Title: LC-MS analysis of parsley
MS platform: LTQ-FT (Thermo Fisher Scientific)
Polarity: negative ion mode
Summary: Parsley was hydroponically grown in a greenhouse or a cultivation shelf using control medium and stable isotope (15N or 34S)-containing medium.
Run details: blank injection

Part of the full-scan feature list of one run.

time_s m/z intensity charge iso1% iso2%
3841 303.1993 9.6e2 - - -
3841 317.2152 7.8e2 - - -
3844 389.2360 8.9e2 - - -
3844 749.4297 7.9e2 - - -
3847 614.1496 2.5e3 - - -
3847 502.4898 9.4e2 - - -
3847 345.4611 7.5e2 - - -
3849 552.1377 1.8e3 - - -
3852 690.9138 2.2e3 - - -
3852 502.4819 1.3e3 - - -
3855 221.8420 8.4e2 - - -
3855 368.4829 6.9e2 - - -
3858 493.1300 9.1e2 - - -
3858 921.2297 8.5e2 - - -
3861 419.2469 1.8e3 1 40 -
3864 552.7285 2.0e3 - - -
3864 750.9957 7.9e2 - - -
3864 357.2466 6.9e2 - - -
3870 614.1397 2.1e3 - - -
3873 789.6105 1.6e3 - - -
3873 345.4557 8.5e2 - - -
3875 317.2151 8.6e2 - - -
3875 536.0982 7.3e2 - - -
3878 1105.4147 1.5e3 - - -
3878 921.1866 8.8e2 - - -
3878 491.1324 7.5e2 - - -
3878 520.0848 7.1e2 - - -
3881 614.1216 2.3e3 - - -
3881 690.8819 1.7e3 - - -
3881 407.2832 1.7e3 - - -
3881 345.4498 8.4e2 - - -
3881 368.4781 7.7e2 - - -
3884 690.8931 1.9e3 - - -
3887 614.1307 1.5e3 - - -
3887 502.4739 8.3e2 - - -
3887 450.7899 7.6e2 - - -
3887 527.0745 7.0e2 - - -
3890 345.4579 9.3e2 - - -
3890 394.8120 8.7e2 - - -
3890 325.1368 8.0e2 - - -
3890 504.1091 7.0e2 - - -
3895 219.8456 1.3e3 - - -
3898 614.1481 2.5e3 - - -
3898 690.9171 2.3e3 - - -
3898 552.7373 1.8e3 - - -
3898 1105.4499 1.5e3 - - -
3898 921.2114 1.1e3 - - -
3901 690.9353 2.1e3 - - -
3901 789.6392 1.5e3 - - -
3901 611.6082 9.5e2 - - -
3904 406.2706 9.3e2 - - -
3904 404.2556 8.2e2 - - -
3907 368.4927 9.4e2 - - -
3910 1381.8093 1.5e3 - - -
3910 325.1447 7.6e2 - - -
3910 345.4657 7.3e2 - - -
3913 403.2520 2.4e3 - - -
3913 614.1566 2.1e3 - - -
3913 502.4897 1.0e3 - - -
3915 368.4973 9.7e2 - - -
3915 425.1852 8.1e2 - - -
3915 1106.4920 7.1e2 - - -
3918 425.1749 8.0e2 - - -
3918 345.4563 7.2e2 - - -
3921 690.8983 1.9e3 - - -
3921 552.7219 1.4e3 - - -
3921 1118.8803 1.1e3 - - -
3921 502.4775 9.5e2 - - -
3921 425.1814 7.7e2 - - -
3921 570.1981 7.4e2 - - -
3924 518.0927 1.4e3 - - -
3930 552.7423 1.3e3 - - -
3930 963.5449 6.8e2 - - -
3933 614.1677 2.5e3 - - -
3933 690.9325 2.3e3 - - -
3933 1381.8299 1.7e3 - - -
3933 1105.4719 1.6e3 - - -
3933 789.6346 1.6e3 - - -
3935 614.1785 2.4e3 - - -
3935 1348.9420 1.3e3 - - -
3935 491.1331 1.1e3 - - -
3935 559.8876 7.5e2 - - -
3938 375.2570 7.6e2 - - -
3938 501.0172 6.8e2 - - -
3941 389.2363 1.1e3 - - -
3941 520.0910 1.1e3 - - -
3941 325.1475 7.2e2 - - -
3944 502.4960 1.1e3 - - -
3944 345.4704 7.7e2 - - -
3944 425.1932 7.5e2 - - -
3950 425.1765 9.3e2 - - -
3953 275.1683 2.3e3 - - -
3953 614.1229 1.5e3 - - -
3955 394.8115 7.5e2 - - -
3958 407.2833 2.0e3 - - -
3958 520.9697 8.0e2 - - -
3958 333.2099 6.9e2 - - -
3961 552.7214 1.8e3 - - -
3961 494.1236 1.6e3 - - -
3961 317.2151 1.1e3 - - -
